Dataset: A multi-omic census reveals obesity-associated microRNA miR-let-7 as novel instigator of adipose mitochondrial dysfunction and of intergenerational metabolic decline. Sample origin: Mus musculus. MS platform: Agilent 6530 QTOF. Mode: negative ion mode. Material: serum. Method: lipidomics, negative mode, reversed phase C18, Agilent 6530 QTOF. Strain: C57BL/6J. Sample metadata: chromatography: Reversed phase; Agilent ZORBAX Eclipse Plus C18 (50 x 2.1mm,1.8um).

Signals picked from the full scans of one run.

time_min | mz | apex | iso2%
3.58 | 616.461 | 2.0e4 | -
3.58 | 586.451 | 1.2e4 | 15
3.62 | 618.477 | 5.6e4 | 12
3.65 | 604.461 | 1.2e4 | -
3.65 | 357.280 | 4.8e3 | -
3.70 | 419.240 | 3.9e3 | -
3.71 | 671.520 | 4.3e3 | -
3.72 | 283.266 | 5.1e5 | 2
3.72 | 365.268 | 7.4e4 | 4
3.72 | 447.271 | 2.6e4 | 6
3.72 | 529.275 | 9.9e3 | 9
3.72 | 589.515 | 5.4e3 | -
3.72 | 611.277 | 5.0e3 | -
3.72 | 441.255 | 4.7e3 | 17
3.72 | 523.258 | 3.4e3 | -
3.74 | 451.305 | 6.7e3 | -
3.74 | 369.302 | 3.1e4 | 5
3.79 | 397.299 | 6.7e3 | -
3.81 | 545.015 | 3.3e3 | -
3.85 | 588.467 | 2.1e5 | 11
3.85 | 670.469 | 6.5e3 | 16
3.86 | 309.281 | 1.5e5 | 3
3.86 | 391.284 | 2.0e4 | 5
3.86 | 473.286 | 6.4e3 | -
3.87 | 600.467 | 7.2e3 | -
3.89 | 630.477 | 6.5e3 | -
3.89 | 807.501 | 3.9e3 | -
3.90 | 521.385 | 2.5e4 | 8
3.91 | 603.388 | 7.6e3 | -
3.92 | 632.492 | 1.6e4 | 15
3.98 | 641.409 | 1.0e4 | 13
4.00 | 733.549 | 4.1e3 | -
4.02 | 614.482 | 8.0e3 | 18
4.07 | 297.281 | 8.9e3 | -
4.07 | 915.521 | 6.9e3 | 16
4.08 | 833.519 | 9.1e4 | 14
4.10 | 764.528 | 3.5e3 | 21
4.11 | 335.296 | 3.3e3 | -
4.13 | 881.518 | 2.1e4 | -
4.13 | 939.521 | 1.7e4 | -
4.13 | 857.519 | 2.7e5 | -
4.13 | 1021.525 | 4.7e3 | 29
4.16 | 602.482 | 6.7e4 | 13
4.19 | 759.566 | 2.4e4 | 14
4.19 | 841.568 | 3.4e3 | 29
4.20 | 923.585 | 3.6e3 | -
4.21 | 859.531 | 4.2e4 | 15
4.21 | 1001.609 | 3.3e3 | -
4.22 | 887.618 | 1.0e4 | 32
4.23 | 941.535 | 3.3e3 | -
4.26 | 883.534 | 9.8e4 | 15
4.27 | 965.537 | 6.6e3 | 21
4.27 | 745.502 | 6.1e3 | -
4.29 | 747.564 | 9.5e3 | 13
4.30 | 465.309 | 5.9e3 | 19
4.34 | 143.993 | 5.9e3 | -
4.34 | 847.536 | 4.5e3 | 23
4.37 | 835.534 | 2.2e4 | 16
4.37 | 616.497 | 3.6e3 | 19
4.37 | 143.027 | 3.5e3 | -
4.40 | 871.534 | 1.9e4 | 16
4.41 | 700.536 | 4.4e3 | 23
4.44 | 311.297 | 2.2e4 | -
4.45 | 846.555 | 5.6e3 | 24
4.46 | 732.563 | 5.6e4 | 12
4.46 | 768.539 | 8.5e3 | 40
4.47 | 814.563 | 6.3e3 | 20
4.52 | 788.544 | 1.0e4 | 22
4.52 | 469.030 | 4.4e3 | -
4.53 | 446.376 | 1.3e4 | 6
4.54 | 445.368 | 4.1e3 | -
4.55 | 387.027 | 1.0e4 | -
4.56 | 337.311 | 2.2e4 | 6
4.56 | 519.369 | 8.0e3 | -
4.56 | 419.314 | 3.9e3 | -
4.56 | 305.024 | 2.0e4 | -
4.56 | 747.523 | 5.7e3 | -
4.57 | 761.581 | 1.0e5 | 13
4.57 | 925.587 | 5.0e3 | 24
4.58 | 843.584 | 1.2e4 | 14
4.58 | 1452.857 | 3.7e3 | 41
4.61 | 861.550 | 1.6e5 | 14
4.61 | 537.380 | 1.1e4 | 10
4.61 | 709.502 | 9.1e3 | -
4.61 | 943.551 | 6.9e3 | 19
4.61 | 791.513 | 4.5e3 | -
4.61 | 627.500 | 1.3e5 | -
4.66 | 909.549 | 3.8e4 | -
4.66 | 967.552 | 3.4e4 | 20
4.66 | 1049.555 | 7.0e3 | -
4.66 | 885.551 | 1.7e6 | 17
4.66 | 885.778 | 1.5e5 | -
4.66 | 830.559 | 4.0e3 | 19
4.66 | 1131.557 | 3.8e3 | -
4.66 | 1043.537 | 3.4e3 | 27
4.67 | 1065.520 | 3.5e3 | 30
4.69 | 629.514 | 6.6e4 | 11
4.69 | 717.568 | 3.3e3 | -
4.70 | 711.517 | 6.0e3 | -
4.71 | 828.545 | 7.1e3 | -
4.71 | 804.581 | 3.8e3 | -
4.71 | 814.560 | 3.8e4 | 15
4.71 | 653.515 | 6.2e3 | -
4.71 | 750.528 | 4.5e3 | -
4.72 | 714.552 | 4.0e4 | 21
4.73 | 915.600 | 8.4e3 | -
4.73 | 896.563 | 5.9e3 | -
4.73 | 325.311 | 3.4e3 | -
4.76 | 479.374 | 4.8e4 | 8
4.76 | 899.565 | 8.9e3 | -
4.76 | 446.204 | 5.8e3 | -
4.77 | 294.181 | 3.3e3 | -
4.78 | 561.378 | 1.0e4 | -
4.78 | 559.471 | 3.7e3 | -
4.79 | 158.976 | 2.5e4 | 5
4.79 | 911.565 | 1.6e4 | 20
4.79 | 341.112 | 9.4e3 | -
4.79 | 400.147 | 9.1e3 | -
4.79 | 201.037 | 8.9e3 | -
4.79 | 422.133 | 5.9e3 | -
4.79 | 179.057 | 5.4e3 | -
4.79 | 340.127 | 5.1e3 | -
4.79 | 397.227 | 3.9e3 | -
4.79 | 283.032 | 3.7e3 | -
4.79 | 655.530 | 3.4e3 | -
4.80 | 489.376 | 2.1e4 | 7
4.80 | 127.002 | 1.6e4 | -
4.80 | 293.178 | 1.6e4 | -
4.80 | 143.992 | 1.5e4 | -
4.80 | 381.010 | 1.3e4 | -
4.80 | 291.200 | 9.2e3 | -
4.80 | 305.216 | 8.9e3 | -
4.80 | 277.185 | 8.3e3 | -
4.80 | 309.176 | 7.9e3 | 52
4.80 | 89.026 | 7.8e3 | -
4.80 | 116.973 | 6.2e3 | -
4.80 | 61.990 | 5.8e3 | -
4.80 | 353.203 | 5.6e3 | -
4.80 | 291.009 | 5.6e3 | -
4.80 | 488.380 | 5.0e3 | -
4.80 | 401.137 | 4.8e3 | -
4.80 | 181.072 | 4.6e3 | -
4.80 | 545.016 | 3.7e3 | -
4.80 | 449.152 | 3.3e3 | -
4.80 | 171.028 | 4.3e4 | -
4.80 | 305.024 | 3.2e4 | 4
4.80 | 387.027 | 1.8e4 | 4
4.80 | 100.934 | 1.3e4 | -
4.80 | 265.149 | 1.2e4 | -
4.80 | 463.013 | 1.1e4 | -
4.80 | 319.232 | 4.9e3 | -
4.80 | 376.103 | 4.7e3 | 41
4.80 | 762.515 | 4.7e3 | -
4.80 | 253.034 | 4.2e3 | -
4.80 | 337.233 | 4.0e3 | -
4.80 | 421.157 | 3.3e3 | -
4.80 | 763.564 | 3.3e3 | -
4.81 | 194.990 | 2.8e4 | -
4.81 | 773.534 | 1.3e4 | 18
4.81 | 469.029 | 6.2e3 | -
4.81 | 375.180 | 4.2e3 | -
4.81 | 373.012 | 3.7e3 | -
4.81 | 557.456 | 3.3e3 | -
4.82 | 802.559 | 7.5e3 | -
4.82 | 174.003 | 3.5e3 | -
4.83 | 888.568 | 6.8e4 | -
4.83 | 445.200 | 2.4e4 | -
4.83 | 101.004 | 3.7e3 | -
4.83 | 712.499 | 3.6e3 | -
4.83 | 970.571 | 3.4e3 | -
4.85 | 507.368 | 4.6e3 | -
4.85 | 425.364 | 3.5e3 | -
4.87 | 920.564 | 3.5e3 | -
4.88 | 760.494 | 3.9e3 | -
4.89 | 838.559 | 1.7e4 | -
4.90 | 872.564 | 6.9e3 | 21
4.90 | 156.997 | 6.4e3 | -
4.91 | 790.560 | 3.9e4 | 16
4.91 | 736.499 | 5.8e3 | -
4.91 | 239.095 | 3.5e3 | -
4.92 | 223.021 | 3.9e4 | -
4.92 | 922.578 | 6.2e3 | 25
4.94 | 840.576 | 5.0e4 | 15
4.95 | 758.579 | 3.7e4 | 15
4.95 | 698.558 | 3.7e4 | 13
4.95 | 863.565 | 1.1e4 | -
4.95 | 812.549 | 7.7e3 | -
4.95 | 734.533 | 4.5e3 | -
4.95 | 812.551 | 7.7e3 | -
4.95 | 788.589 | 5.4e3 | -
4.97 | 864.575 | 4.5e4 | 16
4.97 | 912.574 | 9.1e3 | -
4.97 | 911.566 | 5.8e3 | -
4.99 | 946.577 | 6.1e3 | -
5.02 | 828.575 | 5.9e3 | 22
5.04 | 239.097 | 3.8e3 | -
5.05 | 409.311 | 3.7e3 | -
5.06 | 1454.872 | 5.9e3 | 43
5.08 | 980.580 | 7.9e3 | 19
5.09 | 913.581 | 9.2e3 | 27
